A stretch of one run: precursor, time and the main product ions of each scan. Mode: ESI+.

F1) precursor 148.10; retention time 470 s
# Main peaks, over 15%
131.090 / 129.826 / 127.110 / 120.945 / 104.084 / 73.967 / 72.017 / 70.954
# Other peaks, up to 15%
114.951 / 103.083 / 85.871 / 77.083

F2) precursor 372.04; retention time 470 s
# Main peaks, over 15%
354.894 / 353.670 / 352.925 / 349.721 / 348.413 / 337.156 / 336.124 / 330.888 / 304.114 / 297.889 / 259.066 / 242.122 / 240.769 / 128.988
# Other peaks, up to 15%
320.032 / 316.120 / 307.888 / 291.943 / 280.956 / 275.283 / 261.916 / 260.158 / 256.139 / 226.917 / 200.115 / 183.139

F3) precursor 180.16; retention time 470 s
# Main peaks, over 15%
168.208 / 163.171 / 151.924 / 139.025 / 134.881 / 87.939
# Other peaks, up to 15%
151.195 / 142.147 / 140.110 / 137.965 / 131.949 / 120.968 / 117.957 / 115.956 / 98.130

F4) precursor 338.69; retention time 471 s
# Main peaks, over 15%
332.407 / 328.795 / 321.075 / 320.198 / 319.091 / 297.994 / 293.192 / 291.932 / 276.006 / 261.010 / 224.228 / 202.143
# Other peaks, up to 15%
321.996 / 302.835 / 301.037 / 300.000 / 280.779 / 279.959 / 275.117 / 263.251 / 250.250 / 244.924 / 229.124

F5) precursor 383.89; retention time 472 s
# Main peaks, over 15%
366.142 / 365.047 / 356.984 / 352.319 / 349.277 / 348.043 / 345.367 / 340.915 / 338.076 / 336.915 / 322.245 / 320.969 / 299.204 / 297.235 / 277.093 / 268.018 / 235.125 / 229.043
# Other peaks, up to 15%
355.365 / 342.217 / 333.083 / 325.083 / 303.049 / 281.963 / 280.884 / 251.036

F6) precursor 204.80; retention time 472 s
# Main peaks, over 15%
188.061 / 186.947 / 163.036 / 161.007 / 118.039
# Other peaks, up to 15%
186.162 / 174.992 / 168.900 / 158.984 / 156.129 / 152.150 / 146.919 / 145.160 / 140.098 / 132.851 / 130.865 / 125.147 / 121.005 / 97.953 / 88.085 / 82.921

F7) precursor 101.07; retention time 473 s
# Main peaks, over 15%
59.890 / 58.916
# Other peaks, up to 15%
55.074

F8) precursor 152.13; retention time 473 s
# Main peaks, over 15%
134.974 / 133.848 / 130.899 / 110.887 / 108.040
# Other peaks, up to 15%
125.143 / 124.153 / 112.070 / 110.033 / 96.096 / 90.008 / 89.044

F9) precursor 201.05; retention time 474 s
# Main peaks, over 15%
182.950 / 159.830 / 151.178 / 141.158 / 128.999 / 83.072
# Other peaks, up to 15%
183.980 / 181.987 / 178.111 / 172.971 / 171.210 / 165.020 / 158.894 / 156.072 / 155.028 / 150.180 / 148.165 / 142.052 / 140.140 / 124.994 / 114.058 / 109.121 / 99.969 / 95.989 / 94.920 / 70.907

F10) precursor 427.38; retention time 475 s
# Main peaks, over 15%
409.092 / 335.368 / 315.206 / 287.141 / 268.994 / 251.160
# Other peaks, up to 15%
417.998 / 404.782 / 392.321 / 390.841 / 382.052 / 381.009 / 368.141 / 353.089 / 350.961 / 346.115 / 286.295 / 209.112 / 141.023

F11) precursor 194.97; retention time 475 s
# Main peaks, over 15%
153.804 / 134.956
# Other peaks, up to 15%
177.089 / 166.029 / 159.098 / 152.986 / 149.051 / 138.076 / 133.016 / 88.985

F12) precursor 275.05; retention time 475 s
# Main peaks, over 15%
275.053
# Other peaks, up to 15%
259.951 / 257.736 / 257.176 / 254.805 / 251.807 / 245.171 / 243.093 / 239.950 / 239.010 / 234.042 / 233.023 / 232.072 / 230.121 / 229.201 / 222.000 / 217.000 / 216.186 / 215.034 / 211.201 / 210.167 / 196.218 / 191.037 / 190.128 / 185.796 / 184.974 / 150.194 / 149.070 / 146.996 / 135.141 / 106.865 / 80.958

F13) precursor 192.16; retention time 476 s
# Main peaks, over 15%
174.141 / 150.882 / 149.834 / 149.013 / 119.043
# Other peaks, up to 15%
183.168 / 174.957 / 168.013 / 163.840 / 152.076 / 148.187 / 146.964

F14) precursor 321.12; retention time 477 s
# Main peaks, over 15%
298.789 / 284.958 / 261.010 / 221.231 / 209.020 / 205.135 / 156.155 / 149.142
# Other peaks, up to 15%
321.121 / 303.066 / 280.158 / 278.892 / 278.021 / 277.242 / 263.952 / 263.235 / 243.149 / 231.164 / 206.877 / 200.861 / 190.998 / 165.170 / 113.050

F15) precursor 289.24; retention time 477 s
# Main peaks, over 15%
271.822 / 271.023 / 247.848 / 145.051
# Other peaks, up to 15%
246.911 / 245.231 / 243.243 / 241.210 / 234.186 / 233.162 / 230.068 / 229.170 / 227.969 / 227.211 / 215.094 / 199.001 / 123.142 / 119.047 / 115.911

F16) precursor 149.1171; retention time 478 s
# Main peaks, over 15%
130.935 / 116.943 / 72.922

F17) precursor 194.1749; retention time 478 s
# Main peaks, over 15%
152.889 / 149.140
# Other peaks, up to 15%
170.867 / 166.036 / 151.879 / 134.931 / 99.924 / 58.002

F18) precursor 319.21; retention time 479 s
# Main peaks, over 15%
283.053 / 278.055 / 170.961
# Other peaks, up to 15%
301.248 / 296.078 / 287.293 / 260.926 / 259.077 / 255.195

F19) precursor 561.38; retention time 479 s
# Main peaks, over 15%
551.880 / 544.235 / 543.592 / 542.847 / 541.944 / 539.642 / 525.149 / 523.074 / 514.933 / 479.060 / 471.229 / 435.999 / 412.920 / 357.120 / 329.327 / 325.353 / 323.030 / 171.021
# Other peaks, up to 15%
495.303 / 456.200 / 430.203 / 429.250 / 416.917 / 400.083 / 397.164 / 382.750 / 372.796 / 343.121 / 225.052

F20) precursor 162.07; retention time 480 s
# Main peaks, over 15%
152.981 / 119.880 / 118.934
# Other peaks, up to 15%
162.067 / 140.990 / 137.996 / 137.013 / 131.888 / 71.973

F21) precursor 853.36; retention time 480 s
# Main peaks, over 15%
843.440 / 836.114 / 835.354 / 834.127 / 745.966 / 722.244 / 705.247 / 701.160 / 674.007 / 607.146 / 591.029 / 572.271 / 562.098 / 545.487 / 544.376 / 490.950 / 460.204 / 442.043 / 345.132 / 298.155
# Other peaks, up to 15%
834.719 / 800.246 / 740.336 / 721.199 / 703.948 / 677.583 / 506.861 / 392.134

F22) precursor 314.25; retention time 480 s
# Main peaks, over 15%
305.169 / 296.940 / 296.168 / 271.888 / 269.123 / 256.110 / 252.067 / 243.950 / 235.182 / 141.090
# Other peaks, up to 15%
300.110 / 276.333 / 273.782 / 273.216 / 192.141 / 166.000 / 137.942

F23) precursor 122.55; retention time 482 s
# Main peaks, over 15%
105.053 / 104.011 / 94.038 / 88.945 / 79.019
# Other peaks, up to 15%
101.980 / 94.880 / 80.990 / 60.069 / 58.976

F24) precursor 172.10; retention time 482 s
# Main peaks, over 15%
172.102 / 153.989 / 90.002 / 88.921 / 71.896
# Other peaks, up to 15%
154.932 / 144.145 / 130.950 / 130.019 / 72.948

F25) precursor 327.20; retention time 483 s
# Main peaks, over 15%
239.053 / 220.975 / 177.034 / 132.943
# Other peaks, up to 15%
309.153 / 283.174 / 265.020

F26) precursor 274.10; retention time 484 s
# Main peaks, over 15%
257.024 / 256.027 / 246.063 / 238.917 / 237.833 / 232.855 / 229.046 / 227.936 / 204.241 / 200.138 / 196.019 / 195.115 / 192.163 / 168.791
# Other peaks, up to 15%
236.044 / 231.867 / 227.160 / 224.864 / 215.233 / 203.204 / 198.201 / 190.142 / 171.112 / 161.047 / 149.026 / 105.133 / 86.874

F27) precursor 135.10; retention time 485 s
# Main peaks, over 15%
116.988 / 72.931
# Other peaks, up to 15%
106.938

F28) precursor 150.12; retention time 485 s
# Main peaks, over 15%
131.966 / 117.952 / 73.902 / 72.950
# Other peaks, up to 15%
132.842 / 121.926 / 117.075

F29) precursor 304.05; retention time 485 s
# Main peaks, over 15%
286.972 / 262.879 / 261.979 / 260.946 / 205.196
# Other peaks, up to 15%
286.063 / 285.247 / 283.197 / 281.737 / 269.068 / 268.119 / 263.995 / 260.223 / 259.250 / 257.909 / 257.049 / 243.975 / 230.202 / 227.278 / 219.902 / 198.121 / 190.170 / 185.204 / 178.153 / 165.136 / 154.054 / 116.045 / 109.043

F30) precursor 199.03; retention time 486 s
# Main peaks, over 15%
190.000 / 181.032 / 163.125 / 157.947 / 139.062 / 128.142 / 125.013 / 121.016 / 114.010 / 110.913 / 106.935 / 99.865 / 96.942 / 94.929 / 93.043 / 85.998 / 82.962 / 80.942 / 78.886 / 71.915 / 68.905 / 67.005
# Other peaks, up to 15%
180.130 / 161.025 / 146.956 / 142.086 / 135.088 / 124.063 / 109.088 / 108.084 / 96.042 / 85.041 / 83.932 / 81.967 / 71.059 / 69.991

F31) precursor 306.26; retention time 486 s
# Main peaks, over 15%
289.164 / 269.820 / 216.779
# Other peaks, up to 15%
269.084 / 264.006 / 252.991 / 198.010 / 145.056

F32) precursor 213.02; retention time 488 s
# Main peaks, over 15%
195.197 / 171.909 / 166.799
# Other peaks, up to 15%
196.069 / 194.208 / 181.116 / 176.960 / 170.131 / 168.137 / 163.151 / 131.010 / 121.045 / 116.928 / 107.085 / 87.925 / 85.025 / 80.985

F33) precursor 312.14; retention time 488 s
# Main peaks, over 15%
294.162 / 266.121 / 248.116
# Other peaks, up to 15%
276.063 / 270.874 / 269.923 / 267.153 / 239.141 / 230.104 / 207.098 / 203.114

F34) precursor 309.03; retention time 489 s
# Main peaks, over 15%
291.099 / 272.801 / 267.942 / 263.007 / 249.078
# Other peaks, up to 15%
303.947 / 300.695 / 292.131 / 286.051 / 285.318 / 282.336 / 279.165 / 257.185 / 255.198 / 253.907 / 252.964 / 252.163 / 251.046 / 249.860 / 245.152 / 226.078 / 203.144 / 169.073

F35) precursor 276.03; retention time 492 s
# Main peaks, over 15%
259.107 / 258.099 / 239.990 / 234.800 / 234.112 / 215.932 / 174.214 / 142.020
# Other peaks, up to 15%
260.244 / 257.317 / 251.916 / 233.041 / 230.244 / 222.833 / 198.837 / 186.976 / 175.139 / 146.193

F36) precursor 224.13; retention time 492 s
# Main peaks, over 15%
206.993 / 206.143 / 182.905 / 178.043 / 164.904
# Other peaks, up to 15%
202.836 / 192.937 / 147.029 / 121.069 / 102.854

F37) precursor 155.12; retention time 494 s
# Main peaks, over 15%
146.021 / 137.025 / 133.939 / 110.914 / 109.049 / 94.878 / 72.889
# Other peaks, up to 15%
143.156 / 138.126 / 126.992 / 125.000 / 121.897 / 112.971 / 112.138 / 104.012 / 99.060 / 96.968 / 82.986 / 78.088

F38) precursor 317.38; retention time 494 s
# Main peaks, over 15%
298.986 / 278.912 / 275.959 / 275.119 / 271.185
# Other peaks, up to 15%
300.676 / 299.880 / 289.911 / 280.985 / 276.873 / 273.281 / 263.722 / 257.934 / 243.138 / 233.006 / 187.119 / 161.028 / 128.960

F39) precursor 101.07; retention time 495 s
# Main peaks, over 15%
82.807 / 59.867 / 58.885
# Other peaks, up to 15%
73.044 / 72.154

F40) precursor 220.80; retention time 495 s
# Main peaks, over 15%
202.960 / 202.114 / 193.034 / 179.025 / 177.885
# Other peaks, up to 15%
206.033 / 204.027 / 192.075 / 177.131 / 160.932 / 148.085 / 147.007 / 137.896 / 134.823 / 129.034 / 83.078

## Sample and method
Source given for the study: sea water
Instrument: TSQ Vantage (Thermo Scientific)
Method: reverse phase LC, TSQ Vantage SRM, ESI
Material: surface seawater
Setting: coastal bay, surface water
Dataset: MetaboLights MTBLS293 - GNPS Metabolites from surface seawater collected in Narragansett Bay
